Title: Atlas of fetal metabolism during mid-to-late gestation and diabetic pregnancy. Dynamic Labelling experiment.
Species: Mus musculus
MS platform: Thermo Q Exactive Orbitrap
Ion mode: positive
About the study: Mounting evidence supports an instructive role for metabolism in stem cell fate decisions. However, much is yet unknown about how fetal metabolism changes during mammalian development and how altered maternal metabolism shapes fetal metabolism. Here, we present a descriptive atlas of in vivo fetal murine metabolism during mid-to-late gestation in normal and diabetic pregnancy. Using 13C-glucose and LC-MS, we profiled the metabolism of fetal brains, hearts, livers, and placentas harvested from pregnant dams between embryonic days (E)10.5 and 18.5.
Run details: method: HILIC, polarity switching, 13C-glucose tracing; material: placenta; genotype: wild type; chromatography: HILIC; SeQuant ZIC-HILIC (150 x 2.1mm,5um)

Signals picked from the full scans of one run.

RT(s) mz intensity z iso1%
1254 156.0024 7.1e3 - -
1254 162.0758 2.9e3 - -
1254 356.8908 2.8e3 - -
1254 198.9962 2.4e3 - -
1257 416.8708 1.2e4 - -
1257 173.0165 4.3e3 - -
1257 393.9047 4.0e3 - -
1257 224.1270 3.8e3 - -
1257 98.0715 3.4e3 - -
1257 216.1220 3.1e3 - -
1257 149.0262 2.9e3 - -
1257 300.2010 2.9e3 - -
1260 212.1118 1.3e4 - -
1260 376.8993 5.6e3 - -
1260 255.2308 3.4e3 - -
1260 317.9959 3.0e3 - -
1264 112.0757 8.0e3 - -
1264 94.0654 5.0e3 - -
1264 195.1379 3.7e3 - -
1264 201.1118 3.5e3 - -
1264 200.9383 3.3e3 - -
1267 212.1083 2.8e4 - -
1267 78.0135 1.1e4 - -
1267 446.1665 7.1e3 - -
1267 212.1172 6.7e3 - -
1267 452.3200 4.0e3 - -
1267 174.0131 3.8e3 - -
1267 291.1692 3.5e3 - -
1270 234.0884 5.7e3 - -
1270 344.2269 3.9e3 - -
1270 344.8858 3.7e3 - -
1270 85.0652 3.6e3 - -
1270 250.8912 3.3e3 - -
1274 124.1120 5.2e3 - -
1274 268.1032 4.8e3 - -
1274 198.1233 4.4e3 - -
1274 238.9345 3.5e3 - -
1274 166.0858 3.2e3 - -
1274 378.8863 2.8e3 - -
1274 228.0058 2.6e3 - -
1274 157.1333 2.5e3 - -
1277 273.9593 2.2e4 - -
1277 569.9543 6.3e3 - -
1277 181.0857 4.6e3 - -
1277 256.2625 4.1e3 - -
1277 156.0419 3.6e3 - -
1277 298.9140 3.5e3 - -
1277 594.8062 3.3e3 - -
1277 133.0857 3.0e3 - -
1280 256.9330 1.4e4 - -
1280 198.9999 4.4e3 - -
1280 366.8682 4.3e3 - -
1280 244.9447 4.3e3 - -
1280 235.9639 4.2e3 - -
1280 130.0320 3.7e3 - -
1280 244.1176 3.0e3 - -
1280 227.1266 2.8e3 - -
1283 174.0006 5.8e4 - -
1283 445.1635 3.7e4 - -
1283 212.0766 1.2e4 - -
1283 165.0084 7.1e3 - -
1283 187.1073 5.7e3 - -
1283 186.0452 5.2e3 - -
1283 322.9041 4.2e3 - -
1283 126.0661 4.0e3 - -
1283 237.0759 3.5e3 - -
1283 136.1118 2.8e3 - -
1283 202.1067 2.6e3 - -
1287 145.0185 5.3e4 - -
1287 100.0395 6.6e3 - -
1287 238.1790 3.7e3 - -
1287 222.9950 3.7e3 - -
1287 220.9243 3.5e3 - -
1287 182.1173 3.0e3 - -
1290 232.0399 8.8e3 - -
1290 212.0740 8.1e3 - -
1290 275.9428 7.4e3 - -
1290 421.1719 4.6e3 - -
1290 332.1843 3.5e3 - -
1293 545.9969 7.3e3 - -
1293 195.9824 5.2e3 - -
1293 212.1208 5.0e3 - -
1293 126.0544 3.9e3 - -
1293 350.0505 2.9e3 - -
1296 450.0092 8.5e3 - -
1296 137.0247 4.8e3 - -
1296 372.0321 4.0e3 - -
1296 198.9962 3.2e3 - -
1296 295.1645 2.8e3 - -
1300 215.1020 8.7e3 - -
1300 294.0553 6.2e3 - -
1300 234.0883 5.5e3 - -
1300 117.0910 4.6e3 - -
1300 354.0346 4.4e3 - -
1300 158.0962 4.0e3 - -
1300 96.0447 3.7e3 - -
1300 151.0863 3.4e3 - -
1300 105.0700 3.3e3 - -
1303 197.0166 5.0e4 - -
1303 215.0938 3.6e4 - -
1303 155.9900 2.2e4 - -
1303 264.1585 4.7e3 - -
1303 199.0958 4.1e3 - -
1303 663.9656 4.0e3 - -
1303 362.0219 3.8e3 - -
1303 158.0268 3.6e3 - -
1306 90.0917 4.1e4 - -
1306 212.0808 2.8e4 - -
1306 423.1814 1.6e4 - -
1306 156.9865 1.4e4 - -
1306 174.9846 9.7e3 - -
1306 225.1228 5.3e3 - -
1306 153.0656 4.4e3 - -
1306 156.9900 4.3e3 - -
1306 187.0963 4.1e3 - -
1306 84.0812 3.6e3 - -
1306 454.8549 3.5e3 - -
1310 212.1029 4.8e4 - -
1310 250.9936 8.6e3 - -
1310 72.0449 5.7e3 - -
1310 174.1120 3.6e3 - -
1310 178.9857 3.4e3 - -
1310 431.8898 3.1e3 - -
1310 168.0650 3.0e3 - -
1313 212.1143 8.1e3 - -
1313 234.1330 5.8e3 - -
1313 141.1271 4.1e3 - -
1313 121.0268 3.8e3 - -
1313 291.1694 3.5e3 - -
1313 256.2626 3.5e3 - -
1313 237.0760 3.5e3 - -
1313 198.9998 3.4e3 - -
1313 184.0965 3.3e3 - -
1313 195.1127 3.2e3 - -
1313 206.0245 3.2e3 - -
1313 97.0078 3.0e3 - -
1313 276.9323 2.9e3 - -
1316 199.9801 1.0e4 - -
1316 300.9220 9.7e3 - -
1316 242.1574 7.2e3 - -
1316 143.0700 4.6e3 - -
1316 454.8694 3.8e3 - -
1316 201.1119 3.7e3 - -
1316 171.1201 3.6e3 - -
1316 204.1224 3.2e3 - -
1316 244.9448 3.1e3 - -
1316 159.1012 2.5e3 - -
1319 120.1019 3.2e4 - -
1319 212.0606 9.1e3 - -
1319 220.1814 8.3e3 - -
1319 184.0634 3.3e3 - -
1319 223.1684 3.1e3 - -
1319 155.0812 3.0e3 - -
1319 234.9225 2.7e3 - -
1323 254.0627 1.1e4 - -
1323 212.1268 8.0e3 - -
1323 260.9425 7.3e3 - -
1323 216.0946 5.4e3 - -
1323 282.9245 4.5e3 - -
1323 350.0506 4.1e3 - -
1323 217.0058 3.7e3 - -
1323 175.0001 3.5e3 - -
1323 253.1788 3.4e3 - -
1323 210.1128 3.3e3 - -
1326 139.0291 1.4e4 - -
1326 188.0241 9.6e3 - -
1326 112.0757 7.9e3 - -
1326 151.0751 3.9e3 - -
1329 122.0028 7.1e3 - -
1329 315.9281 4.4e3 - -
1329 271.2258 3.7e3 - -
1329 98.0967 3.3e3 - -
1332 161.0498 3.3e3 - -
1332 181.0858 2.8e3 - -
1335 195.0874 2.6e4 - -
1335 196.0802 1.7e4 - -
1335 360.9013 7.5e3 - -
1335 80.0250 6.0e3 - -
1335 128.0817 4.9e3 - -
1335 353.9202 4.2e3 - -
1335 157.1333 3.5e3 - -
1335 229.1430 3.4e3 - -
1335 207.1740 3.4e3 - -
1335 220.9242 2.7e3 - -
1339 163.0291 3.6e4 - -
1339 162.0450 1.2e4 - -
1339 141.0656 5.3e3 - -
1339 152.0703 3.8e3 - -
1342 172.0964 1.1e4 - -
1342 178.9685 1.0e4 - -
1342 112.0757 9.4e3 - -
1342 155.0700 7.3e3 - -
1342 115.0503 5.4e3 - -
1345 196.9666 3.1e4 - -
1345 240.1416 1.8e4 - -
1345 278.9273 1.0e4 - -
1345 297.9248 6.7e3 - -
1345 95.0399 4.5e3 - -
1345 279.1004 4.1e3 - -
1345 170.0809 3.9e3 - -
1345 452.3200 3.5e3 - -
1345 229.1069 3.1e3 - -
1349 121.0188 3.8e4 - -
1349 96.0239 1.8e4 - -
1349 378.8737 1.3e4 - -
1349 88.0397 9.3e3 - -
1349 360.8631 9.2e3 - -
1349 89.0713 7.1e3 - -
1349 100.9792 5.2e3 - -
1349 222.9951 4.6e3 - -
1349 98.0715 4.4e3 - -
1349 418.8919 3.6e3 - -
1349 201.1228 2.9e3 - -
1352 296.9252 6.3e4 - -
1352 200.9500 1.3e4 - -
1352 160.9666 4.2e3 - -
1352 212.1205 4.2e3 - -
1352 322.9042 4.1e3 - -
1352 200.9383 3.9e3 - -
1352 140.0816 3.9e3 - -
1352 262.1429 3.5e3 - -
1352 184.0966 3.4e3 - -
1352 97.0763 3.3e3 - -
1352 388.2525 2.9e3 - -
1355 218.9482 4.8e4 - -
1355 142.0053 1.2e4 - -
1355 240.9427 7.6e3 - -
1355 300.9091 5.7e3 - -
1355 382.8444 4.5e3 - -
1358 140.9712 5.9e4 - -
1358 300.8965 1.5e4 - -
1358 400.8556 1.1e4 - -
1358 322.8783 8.5e3 - -
1358 84.0448 7.3e3 - -
1358 138.0547 6.1e3 - -
1358 466.8263 4.6e3 - -
1358 422.8374 4.1e3 - -
1358 93.0702 3.4e3 - -
1358 150.0911 3.3e3 - -
1362 180.9637 4.2e4 - -
1362 362.8966 1.7e4 - -
1362 240.9298 1.4e4 - -
1362 306.9011 9.6e3 - -
1362 378.9043 8.9e3 - -
1362 444.8451 8.7e3 - -
1362 129.0909 8.6e3 - -
1362 366.8682 8.3e3 - -
1362 206.9427 8.1e3 - -
1362 272.9144 7.2e3 - -
1362 284.9195 6.6e3 - -
1362 162.9531 5.9e3 - -
1362 262.9120 5.9e3 - -
1362 344.8864 5.7e3 - -
1362 184.9195 5.3e3 - -
1362 124.0505 4.5e3 - -
1362 488.8082 4.5e3 - -
1362 155.0813 3.2e3 - -
1365 250.8913 9.6e3 - -
1365 226.9036 6.4e3 - -
1365 388.8498 6.0e3 - -
1365 316.9039 5.9e3 - -
1365 188.1753 5.7e3 - -
1365 550.8098 4.6e3 - -
1365 280.9350 4.2e3 - -
1365 213.0357 3.1e3 - -
1368 286.9274 1.6e4 - -
1368 484.8939 5.1e3 - -
1368 346.8940 4.6e3 - -
1368 396.8470 3.9e3 - -
1368 494.8137 3.6e3 - -
1368 266.8961 3.6e3 - -
1368 87.0445 2.8e3 - -
1371 486.8376 4.3e4 - -
1371 424.8629 3.1e4 - -
1371 318.8992 2.7e4 - -
1371 402.8812 2.3e4 - -
1371 423.9598 8.6e3 - -
1371 290.8834 8.6e3 - -
1371 356.8548 6.5e3 - -
1371 507.9781 5.3e3 - -
1371 97.0399 4.7e3 - -
1371 228.0059 4.6e3 - -
1371 484.8390 4.6e3 - -
1371 445.1184 3.9e3 - -
1375 552.8091 5.0e4 - -
1375 216.0658 2.2e4 - -
1375 256.0581 1.1e4 - -
1375 404.4334 7.7e3 - -
1378 144.9927 1.6e4 - -
1378 147.0802 1.0e4 - -
1378 136.0755 7.7e3 - -
1382 313.1747 5.3e4 1 17
1382 286.2732 5.1e4 - -
1382 107.0704 4.9e4 - -
1382 198.0006 4.8e4 - -
1382 283.1643 4.8e4 - -
1382 111.1170 4.7e4 - -
1382 294.2055 4.5e4 - -
1382 318.2991 4.5e4 - -
1382 212.1639 4.2e4 - -
1382 197.0166 4.2e4 - -
1382 151.0962 4.0e4 - -
1382 177.0543 3.4e4 - -
1382 415.2100 3.4e4 - -
1382 258.2421 3.3e4 - -
1382 340.3197 3.2e4 - -
1382 233.9668 3.2e4 - -
1382 315.2520 3.2e4 - -
1382 327.0069 3.2e4 - -
1382 177.1271 3.1e4 - -
1382 406.2209 3.0e4 - -
1382 329.0039 3.0e4 - -
1382 227.2001 2.9e4 - -
1382 335.1954 2.9e4 - -
1382 135.1014 2.8e4 - -
1382 163.1325 2.8e4 - -
1382 249.1845 2.7e4 - -
1382 370.2324 2.7e4 - -
1382 203.1064 2.4e4 - -
1382 259.1683 2.3e4 - -
1382 233.1894 2.1e4 - -
1382 121.1012 2.1e4 - -
1382 375.1878 2.0e4 - -
1382 243.1483 2.0e4 - -
1382 213.1843 2.0e4 - -
1382 255.2309 1.9e4 - -
1382 297.1586 1.9e4 - -
1382 89.0601 1.8e4 - -
1382 141.0907 1.8e4 - -
1382 195.1376 1.8e4 - -
1382 127.1116 1.8e4 - -
1382 179.9900 1.7e4 - -
1382 217.1583 1.6e4 - -
1382 171.1377 1.6e4 - -
1382 139.1115 1.6e4 - -
1382 250.9994 1.6e4 - -
1382 155.9900 1.5e4 - -
1382 335.1564 1.5e4 - -
1382 191.1636 1.4e4 - -
1382 151.1115 1.4e4 - -
1382 115.0754 1.4e4 - -
1382 209.1894 1.3e4 - -
1382 225.1842 1.3e4 - -
1382 261.1587 1.2e4 - -
1382 112.0759 1.2e4 - -
1382 153.1271 1.2e4 - -
1382 115.9641 1.2e4 - -
1382 244.1325 1.2e4 - -
1382 133.1010 1.2e4 - -
1382 178.9859 1.2e4 - -
1382 137.1323 1.2e4 - -
1382 181.1219 1.2e4 - -
1382 283.2621 1.1e4 - -
1382 186.1486 1.1e4 - -
1382 167.1064 1.0e4 - -
1382 215.1635 1.0e4 - -
1382 169.0855 9.9e3 - -
1382 157.0857 9.9e3 - -
1382 185.1532 9.5e3 - -
1382 139.0751 9.3e3 - -
1382 151.1478 9.3e3 - -
1382 235.1689 9.2e3 - -
1382 158.1173 9.0e3 - -
1382 156.1017 8.9e3 - -
1382 167.1428 8.7e3 - -
1382 240.1700 8.7e3 - -
1382 226.1068 8.3e3 - -
1382 179.1063 8.0e3 - -
1382 121.0648 8.0e3 - -
1382 98.0603 7.9e3 - -
1382 179.1426 7.6e3 - -
1382 117.0910 7.5e3 - -
1382 227.1266 7.4e3 - -
1382 229.1429 7.3e3 - -
1382 185.1170 7.2e3 - -
1382 165.1271 6.6e3 - -
1382 141.1271 5.8e3 - -
1385 280.2627 5.4e4 - -
1385 211.1689 5.1e4 - -
1385 190.0496 4.9e4 1 13
1385 193.1583 4.7e4 - -
1385 170.1172 4.7e4 - -
1385 153.0907 4.6e4 - -
1385 250.1770 4.3e4 - -
1385 272.2575 3.8e4 - -
1385 135.0802 3.8e4 - -
1385 214.1795 3.5e4 - -
1385 254.2470 3.4e4 - -
1385 146.9801 3.4e4 - -
1385 142.1224 3.1e4 - -
1385 119.0855 2.9e4 - -
1385 175.1477 2.8e4 - -
1385 222.1483 2.7e4 - -
1385 137.0959 2.6e4 - -
1385 125.0960 2.6e4 - -
1385 197.1532 2.5e4 - -
1385 219.0985 2.4e4 - -
1385 198.1847 2.4e4 - -
1385 200.1641 2.3e4 - -
1385 166.0860 2.3e4 - -
